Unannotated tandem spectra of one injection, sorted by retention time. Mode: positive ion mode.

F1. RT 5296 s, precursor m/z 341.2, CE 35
{"mzs": [110.9,123.0,249.0,301.2,307.3,325.2,328.1], "intensities": [2,3,3,4,7,100,2]}

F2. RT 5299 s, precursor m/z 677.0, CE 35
{"mzs": [289.3,299.1,340.2,356.7,371.2,393.1,455.6,457.4,465.1,486.4,547.3,570.6,572.4,588.2,589.7,593.4,603.6,615.5,619.3,640.5,658.5,659.5], "intensities": [21,27,25,20,26,27,23,23,30,21,21,24,23,28,34,32,37,23,20,42,100,70]}

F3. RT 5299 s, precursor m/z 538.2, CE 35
{"mzs": [215.1,246.4,263.0,268.0,281.3,282.4,299.5,309.0,319.4,329.5,373.4,392.2,437.5,438.3,463.1,478.5,480.4,492.2,501.1,519.5,520.3,521.1], "intensities": [16,9,9,10,100,33,19,12,20,13,12,11,15,12,9,25,10,34,13,67,63,30]}

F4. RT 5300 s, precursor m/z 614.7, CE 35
{"mzs": [337.1,344.1,357.4,385.1,425.3,434.6,439.3,448.1,455.4,499.5,507.5,521.2,523.5,526.9,537.3,559.5,561.4,568.3,573.3,579.1,596.2,597.3], "intensities": [18,17,29,17,16,22,18,38,26,14,19,15,14,17,15,15,23,28,51,54,97,100]}

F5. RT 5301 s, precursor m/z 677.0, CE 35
{"mzs": [237.2,269.4,359.3,384.2,387.5,405.8,490.1,503.5,518.4,547.4,572.4,575.5,615.5,616.3,617.6,623.3,630.7,641.0,657.9,658.6,659.5,662.1], "intensities": [36,55,36,55,36,60,40,51,67,95,55,36,66,47,44,100,56,51,42,58,71,83]}

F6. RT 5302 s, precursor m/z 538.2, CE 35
{"mzs": [241.4,280.3,281.3,282.2,283.5,298.4,299.3,334.0,357.8,378.1,380.4,405.1,408.8,434.5,450.3,454.3,492.3,493.2,515.5,519.5,520.4,521.1], "intensities": [13,13,100,50,15,22,39,15,19,16,14,16,15,21,15,15,28,14,24,30,59,26]}

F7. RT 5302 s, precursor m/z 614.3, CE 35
{"mzs": [276.1,352.5,366.2,368.1,373.6,381.2,422.7,424.4,483.3,495.5,547.0,560.0,561.2,565.3,568.5,572.3,573.6,578.2,583.0,595.4,596.4,597.2], "intensities": [14,16,9,13,8,17,16,12,9,10,10,8,16,9,22,21,10,10,10,33,100,28]}

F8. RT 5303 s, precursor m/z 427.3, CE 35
{"mzs": [265.3,315.4,333.3,343.4,355.3,361.3,367.1,373.4,381.2,391.3,408.6,409.3], "intensities": [6,3,12,8,3,100,2,8,2,9,4,14]}

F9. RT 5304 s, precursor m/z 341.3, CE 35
{"mzs": [121.0,135.0,157.0,173.1,247.2,305.2,323.2], "intensities": [2,3,2,2,4,4,100]}

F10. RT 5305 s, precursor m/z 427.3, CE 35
{"mzs": [265.3,283.0,315.3,333.3,343.4,355.3,361.3,373.3,381.2,391.2,409.2], "intensities": [8,3,3,13,9,3,100,6,2,9,13]}

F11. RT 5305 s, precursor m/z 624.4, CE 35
{"mzs": [281.1,361.4,373.3,391.2,427.2,444.1,525.6,563.8,566.3,589.1,605.5,606.5], "intensities": [2,8,7,3,100,3,3,3,2,10,2,7]}

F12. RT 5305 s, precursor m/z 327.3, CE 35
{"mzs": [111.0,112.0,128.9,153.9,154.9,156.0,214.1,216.0,227.2,228.1,229.1,233.0,234.0,249.2,250.2,282.2,292.2,297.2,300.3,309.6,310.2], "intensities": [2,2,5,3,2,2,5,6,3,6,2,2,5,4,7,8,8,4,2,13,100]}

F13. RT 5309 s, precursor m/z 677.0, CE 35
{"mzs": [316.6,349.3,361.2,399.1,411.2,429.2,441.1,455.4,500.2,504.0,515.2,553.5,558.8,617.4,618.2,619.2,628.0,630.6,632.5,641.1,658.4,659.1], "intensities": [39,33,36,29,33,48,43,30,32,53,30,39,56,38,42,65,37,44,45,66,54,100]}

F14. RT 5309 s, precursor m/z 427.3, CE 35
{"mzs": [247.1,263.1,265.3,283.0,315.3,333.3,343.3,355.3,361.2,373.4,391.4,409.2], "intensities": [2,2,6,3,3,13,9,4,100,8,6,16]}

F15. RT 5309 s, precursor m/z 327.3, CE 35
{"mzs": [111.0,128.9,130.0,155.0,158.1,213.1,214.1,216.1,228.2,229.2,233.2,233.9,249.3,250.2,282.2,292.2,297.3,300.4,310.2,311.1], "intensities": [2,3,3,2,3,2,5,3,5,2,2,4,2,6,4,4,3,2,100,3]}

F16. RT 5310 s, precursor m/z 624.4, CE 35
{"mzs": [360.7,361.4,373.4,390.5,391.4,409.4,417.4,426.7,427.3,464.2,494.3,588.9,605.6,606.4,607.4], "intensities": [4,12,4,4,3,3,2,11,100,4,3,4,5,9,2]}

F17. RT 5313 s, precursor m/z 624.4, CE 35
{"mzs": [268.1,287.7,361.4,371.0,373.3,379.5,391.4,409.0,427.2,438.1,480.1,547.1,567.0,577.7,583.1,588.9,605.7,606.5,607.4], "intensities": [2,2,5,3,6,3,3,3,100,2,2,2,3,3,3,11,9,8,4]}

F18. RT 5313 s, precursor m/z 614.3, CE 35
{"mzs": [267.1,314.5,340.5,352.1,360.6,361.4,370.8,376.9,391.1,399.4,400.1,421.3,433.2,465.1,494.3,499.5,541.8,567.5,582.1,595.6,596.3,597.1], "intensities": [15,13,13,12,16,18,24,13,14,20,15,16,18,17,17,28,12,38,15,19,100,41]}

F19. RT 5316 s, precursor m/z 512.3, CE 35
{"mzs": [172.8,209.2,250.8,266.2,297.0,344.3,364.3,366.7,396.5,403.3,410.3,412.6,425.9,457.3,458.4,463.6,467.4,471.1,475.5,476.5,481.1,494.4], "intensities": [17,17,28,21,16,28,16,28,14,24,30,25,14,14,25,19,48,18,20,27,16,100]}

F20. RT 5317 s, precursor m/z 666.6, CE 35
{"mzs": [255.1,265.2,269.2,291.2,312.9,353.0,354.3,378.4,403.2,520.4,544.2,592.3,606.5,610.4,620.1,631.2,634.7,635.6,648.8,649.4,650.1,666.8], "intensities": [17,16,19,19,21,15,15,21,19,21,24,32,47,38,28,24,45,21,100,68,24,17]}

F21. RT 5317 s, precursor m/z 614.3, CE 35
{"mzs": [281.2,307.5,335.2,358.3,359.4,384.4,455.3,502.4,506.7,533.4,539.7,555.6,565.2,568.0,573.1,578.0,579.0,581.5,586.4,595.5,596.3,597.0], "intensities": [21,33,38,31,44,42,35,22,39,38,58,29,36,100,83,39,74,36,69,36,89,74]}

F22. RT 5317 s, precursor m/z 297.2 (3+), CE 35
{"mzs": [109.1,123.0,165.1,197.1,233.2,237.3,239.1,243.2,251.2,261.2,279.3,281.1,288.1], "intensities": [3,2,3,3,6,3,5,4,6,11,100,3,2]}

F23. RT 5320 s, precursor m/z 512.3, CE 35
{"mzs": [183.0,198.7,227.1,255.6,353.2,371.0,389.5,399.9,408.1,420.3,455.1,455.8,465.4,466.1,467.3,470.0,475.9,476.7,485.5,494.5,495.3,504.2], "intensities": [8,9,10,11,8,8,8,14,8,8,7,13,11,13,14,9,7,8,8,100,12,11]}

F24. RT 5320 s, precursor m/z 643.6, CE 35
{"mzs": [210.7,259.0,265.3,269.2,308.5,325.0,335.4,336.4,359.0,375.5,391.3,401.8,422.9,434.2,441.3,483.6,566.2,573.7,585.5,599.7,625.2,626.2], "intensities": [7,8,19,12,15,11,15,20,8,9,8,23,10,9,8,23,14,16,14,19,100,29]}

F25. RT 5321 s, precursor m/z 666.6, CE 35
{"mzs": [221.9,247.2,290.3,305.1,353.3,372.4,411.0,412.5,419.2,474.4,503.3,526.7,571.7,592.2,593.2,604.1,608.2,617.4,630.7,638.6,648.4,649.4], "intensities": [18,20,22,27,22,20,18,16,16,19,23,18,16,22,21,21,21,16,37,17,95,100]}

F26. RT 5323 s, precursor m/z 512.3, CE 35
{"mzs": [231.2,274.3,320.0,327.1,365.3,396.3,420.4,432.6,435.9,452.4,453.4,455.7,463.4,466.5,476.3,480.6,481.4,484.2,491.9,493.7,494.6,495.6], "intensities": [14,15,25,13,13,14,19,21,15,19,14,16,16,17,21,30,19,13,16,71,100,20]}

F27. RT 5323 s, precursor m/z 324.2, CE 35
{"mzs": [212.1,268.1,306.2], "intensities": [3,100,3]}

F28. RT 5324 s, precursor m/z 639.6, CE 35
{"mzs": [305.1,319.2,331.0,361.3,371.4,383.3,387.5,389.2,393.1,405.4,406.9,451.2,467.3,507.3,517.5,579.3,593.8,603.1,607.4,611.5,621.4,622.2], "intensities": [22,13,13,30,33,12,11,100,17,12,55,14,13,11,12,22,16,17,12,50,100,14]}

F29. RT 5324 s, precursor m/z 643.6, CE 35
{"mzs": [325.2,336.6,371.3,372.1,411.2,455.5,458.4,499.2,503.9,541.7,551.4,583.4,584.4,585.3,590.4,599.2,607.1,608.5,611.4,614.0,625.4,626.5], "intensities": [6,8,7,6,7,8,6,7,9,6,8,13,7,8,7,7,8,12,6,11,100,13]}

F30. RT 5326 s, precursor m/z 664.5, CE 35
{"mzs": [277.2,321.1,353.1,535.2,541.1,559.3,603.2,647.2], "intensities": [7,5,3,7,2,4,4,100]}

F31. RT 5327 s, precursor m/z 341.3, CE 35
{"mzs": [120.9,135.0,157.0,173.1,187.1,247.2,305.3,313.2,323.3], "intensities": [2,3,4,3,2,3,5,2,100]}

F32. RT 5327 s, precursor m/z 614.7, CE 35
{"mzs": [195.3,304.0,341.3,349.3,361.3,376.7,401.4,407.0,424.9,440.4,444.1,455.2,467.1,524.5,536.7,554.1,565.2,578.3,579.2,594.1,596.2,597.2], "intensities": [15,11,15,12,12,15,13,16,13,11,11,20,11,19,13,22,15,37,39,12,51,100]}

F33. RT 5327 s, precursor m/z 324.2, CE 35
{"mzs": [212.0,268.1,306.2], "intensities": [4,100,2]}

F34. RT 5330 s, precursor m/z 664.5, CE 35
{"mzs": [221.1,265.1,277.2,279.2,299.0,303.3,309.1,321.2,364.9,535.2,559.3,603.4,646.7,647.3], "intensities": [2,3,8,2,2,2,4,5,3,7,4,2,7,100]}

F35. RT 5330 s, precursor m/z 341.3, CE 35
{"mzs": [121.0,143.0,157.0,169.0,173.0,187.0,247.3,295.2,305.3,313.2,323.2], "intensities": [2,2,4,2,3,2,3,2,4,2,100]}

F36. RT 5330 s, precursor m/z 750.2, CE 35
{"mzs": [297.3,367.2,377.2,399.1,419.2,449.2,477.0,527.4,561.7,564.2,629.5,653.6,655.7,675.5,689.0,703.4,704.1,711.3,714.7,731.4,732.3,733.5], "intensities": [15,29,17,15,18,19,16,21,17,27,27,18,25,26,35,35,24,17,35,100,64,19]}

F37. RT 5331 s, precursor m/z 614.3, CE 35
{"mzs": [189.0,234.1,239.3,323.0,359.3,365.3,384.3,391.2,419.0,442.2,466.7,470.1,484.3,526.1,529.2,546.6,551.3,552.3,573.0,578.7,596.6,597.3], "intensities": [34,49,39,42,50,62,38,40,34,39,34,41,100,39,34,36,74,39,48,80,100,46]}

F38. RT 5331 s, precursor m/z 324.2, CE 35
{"mzs": [212.1,268.2,306.2], "intensities": [3,100,3]}

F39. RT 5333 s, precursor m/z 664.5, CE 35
{"mzs": [233.3,277.2,309.1,321.1,535.3,603.4,647.2], "intensities": [2,6,2,4,6,4,100]}

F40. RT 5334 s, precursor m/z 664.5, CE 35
{"mzs": [221.1,235.1,265.2,277.2,278.2,309.0,321.1,365.1,471.5,497.2,516.3,535.2,536.4,559.3,560.3,603.3,604.3,647.3,648.3], "intensities": [2,3,2,10,8,3,4,3,2,3,2,11,4,2,3,3,3,100,92]}

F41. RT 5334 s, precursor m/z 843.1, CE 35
{"mzs": [291.1,325.2,383.7,389.3,429.2,477.7,515.4,551.3,560.4,565.6,574.7,636.2,667.1,711.0,760.7,769.7,782.3,803.7,807.2,810.8,824.4,842.8], "intensities": [23,22,26,34,31,22,21,35,43,25,33,29,30,19,23,26,20,29,56,29,100,22]}

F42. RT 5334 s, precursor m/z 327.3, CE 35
{"mzs": [109.0,111.0,128.9,130.0,144.0,200.1,213.1,214.1,228.2,249.1,250.3,282.2,292.2,297.3,310.2,311.2], "intensities": [2,2,3,3,3,2,3,4,5,3,5,7,6,4,100,2]}

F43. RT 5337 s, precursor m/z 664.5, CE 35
{"mzs": [265.1,277.2,278.3,309.0,321.2,322.1,323.2,353.1,455.3,535.2,536.3,559.2,603.3,604.3,647.3,648.3], "intensities": [4,9,7,3,6,3,2,4,2,9,6,4,5,3,86,100]}

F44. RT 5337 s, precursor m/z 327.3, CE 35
{"mzs": [128.8,130.0,142.9,144.0,156.0,213.2,214.1,227.3,228.2,242.3,249.3,250.2,282.3,292.2,297.2,300.0,309.4,310.2], "intensities": [4,4,4,2,2,3,3,3,5,2,3,8,7,5,5,3,13,100]}

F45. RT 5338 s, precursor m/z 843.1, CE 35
{"mzs": [315.4,339.2,413.7,433.3,449.5,533.5,534.3,548.3,562.2,574.2,590.2,722.2,738.4,743.0,746.6,771.2,783.8,802.4,807.4,823.9,824.7,825.5], "intensities": [26,25,25,26,27,94,29,28,22,23,25,23,47,21,69,32,47,26,23,33,100,67]}

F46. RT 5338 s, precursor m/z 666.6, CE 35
{"mzs": [235.0,261.1,277.2,293.3,309.2,310.3,323.1,329.5,364.1,512.4,524.5,536.3,537.3,605.7,607.1,608.1,609.8,617.3,647.8,648.5,649.3,653.0], "intensities": [3,3,6,3,8,4,4,3,3,3,4,3,5,5,5,4,4,3,4,15,100,3]}

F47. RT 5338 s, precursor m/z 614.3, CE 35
{"mzs": [205.2,211.0,367.4,375.5,377.3,378.1,425.5,474.4,498.3,516.2,561.6,564.5,570.4,572.3,573.2,576.5,578.3,585.8,595.6,596.3,597.3,599.6], "intensities": [18,17,19,26,14,18,19,14,43,21,14,18,18,28,24,30,23,17,49,100,77,16]}

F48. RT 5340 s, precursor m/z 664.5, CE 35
{"mzs": [265.0,277.2,278.2,309.0,321.1,322.2,409.0,535.3,536.3,559.5,560.3,561.6,603.3,604.3,605.1,647.3,648.3], "intensities": [4,10,2,5,5,2,3,8,3,3,2,2,4,3,3,100,94]}

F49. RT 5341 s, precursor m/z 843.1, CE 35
{"mzs": [276.0,285.8,377.2,447.3,478.6,495.4,531.8,533.6,543.4,549.3,551.5,566.1,636.9,662.3,695.5,699.4,712.5,745.7,750.4,757.4,805.6,825.4], "intensities": [51,35,45,33,37,33,37,36,62,57,69,32,44,35,51,43,53,46,33,38,100,43]}

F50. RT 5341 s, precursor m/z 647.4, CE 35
{"mzs": [265.1,277.1,279.1,321.2,353.2,375.2,402.9,405.0,425.2,447.1,454.4,459.6,533.6,535.0,559.2,587.1,591.4,603.7,611.4,615.5,628.5,629.4], "intensities": [21,64,31,19,31,15,18,21,29,17,25,21,16,57,57,31,16,31,34,21,22,100]}

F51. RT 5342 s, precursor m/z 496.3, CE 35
{"mzs": [184.0,436.4,477.3,478.4,479.4], "intensities": [46,2,2,100,3]}

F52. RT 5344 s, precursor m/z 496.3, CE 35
{"mzs": [184.0,478.5], "intensities": [35,100]}

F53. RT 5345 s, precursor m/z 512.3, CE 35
{"mzs": [178.0,179.1,183.3,254.5,273.3,327.3,358.6,378.9,383.3,407.2,408.2,425.1,438.3,452.4,466.4,478.6,480.4,481.2,494.1,495.1,503.4,507.9], "intensities": [18,12,13,18,19,12,12,23,12,14,14,12,14,29,16,12,10,29,100,32,12,13]}

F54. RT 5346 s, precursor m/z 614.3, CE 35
{"mzs": [195.2,256.3,333.2,349.2,385.4,443.4,466.5,469.0,491.4,499.9,507.7,509.2,523.2,526.2,533.4,569.0,573.1,578.7,591.2,595.3,596.4,597.4], "intensities": [24,28,28,28,27,30,26,32,29,35,30,36,27,32,39,29,32,25,59,85,100,67]}

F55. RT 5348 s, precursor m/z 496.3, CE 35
{"mzs": [184.1,478.4], "intensities": [40,100]}

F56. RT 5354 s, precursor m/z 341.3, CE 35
{"mzs": [120.9,169.0,173.1,183.0,187.0,247.2,299.3,305.3,313.2,323.2], "intensities": [2,2,3,2,2,4,2,5,2,100]}

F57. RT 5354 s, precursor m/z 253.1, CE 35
{"mzs": [123.0,126.9,128.9,150.9,152.0,160.9,164.9,167.0,171.0,175.1,177.1,179.1,195.1,197.1,207.1,211.1,217.1,222.9,225.2,235.1,238.0,253.1], "intensities": [6,12,9,100,6,5,7,7,5,5,5,7,14,10,13,6,15,5,23,65,14,42]}

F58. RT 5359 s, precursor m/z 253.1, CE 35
{"mzs": [123.1,125.0,127.0,128.9,143.9,151.0,165.1,166.9,175.1,177.2,179.0,185.0,191.1,193.1,195.1,207.0,211.0,217.3,225.0,235.1,238.2,253.2], "intensities": [8,9,24,12,6,100,8,5,7,11,9,8,6,8,12,16,5,23,21,76,18,56]}

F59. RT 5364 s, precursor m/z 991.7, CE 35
{"mzs": [478.4,496.3,510.4,599.4], "intensities": [39,100,2,10]}

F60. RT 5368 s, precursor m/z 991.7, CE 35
{"mzs": [478.4,496.3,510.5,599.2], "intensities": [40,100,8,11]}

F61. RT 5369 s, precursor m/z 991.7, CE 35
{"mzs": [478.4,479.4,496.4,497.4,510.4,599.4,932.5], "intensities": [41,11,100,26,5,8,2]}

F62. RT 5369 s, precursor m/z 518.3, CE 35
{"mzs": [459.3,487.2,500.5], "intensities": [100,2,4]}

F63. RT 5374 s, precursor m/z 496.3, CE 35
{"mzs": [184.0,478.4], "intensities": [33,100]}

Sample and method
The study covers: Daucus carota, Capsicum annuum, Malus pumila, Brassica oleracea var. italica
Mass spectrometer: LTQ-FT (Thermo Fisher Scientific)
Sample: tissue: peeled fruit; organism: Citrus sinensis; isolate: KDRI2022_SE62_KP011
Project: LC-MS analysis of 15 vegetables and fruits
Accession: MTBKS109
